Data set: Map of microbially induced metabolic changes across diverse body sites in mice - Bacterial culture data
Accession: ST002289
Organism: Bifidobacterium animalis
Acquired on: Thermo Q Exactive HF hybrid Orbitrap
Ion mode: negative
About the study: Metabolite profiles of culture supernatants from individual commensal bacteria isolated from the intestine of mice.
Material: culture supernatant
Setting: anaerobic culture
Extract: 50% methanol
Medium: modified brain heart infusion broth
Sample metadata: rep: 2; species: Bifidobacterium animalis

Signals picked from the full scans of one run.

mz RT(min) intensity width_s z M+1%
100.914 0.21 1.9e4 9 - -
100.926 0.21 1.8e4 6 - -
117.924 0.24 2.3e4 12 - -
100.926 0.24 1.2e4 4 - -
100.926 0.27 1.7e4 4 - -
100.926 0.30 1.7e4 3 - -
83.025 0.34 5.5e4 18 - -
100.914 0.35 1.6e4 6 - -
117.924 0.39 2.1e4 3 - -
100.914 0.39 2.0e4 5 - -
83.025 0.40 5.2e4 4 - -
100.926 0.40 1.3e4 3 - -
100.926 0.43 1.6e4 5 - -
115.897 0.45 2.0e4 16 - -
100.953 0.48 1.2e4 2 - -
374.243 0.49 9.5e4 2 - -
260.058 0.50 3.9e4 2 - -
239.128 0.52 2.4e4 2 - -
297.731 0.53 3.7e4 29 - -
295.734 0.53 2.8e4 30 - -
299.729 0.53 1.8e4 24 - -
100.926 0.53 1.4e4 6 - -
167.836 0.55 8.4e4 3 - -
169.833 0.55 7.6e4 2 - -
223.027 0.55 5.6e4 2 - -
180.066 0.55 4.3e4 2 1 9
100.952 0.55 3.9e4 4 - -
171.831 0.55 3.0e4 3 - -
169.834 0.55 2.9e4 2 - -
171.830 0.55 1.6e4 5 - -
173.925 0.57 9.8e4 8 - -
132.867 0.57 5.5e4 11 - -
100.914 0.57 3.9e4 5 - -
163.897 0.57 3.8e4 8 - -
132.899 0.57 3.7e4 7 - -
115.897 0.57 2.9e4 8 - -
129.936 0.57 2.8e4 8 - -
119.907 0.57 2.4e4 4 - -
137.891 0.57 2.1e4 11 - -
141.001 0.57 2.0e4 7 - -
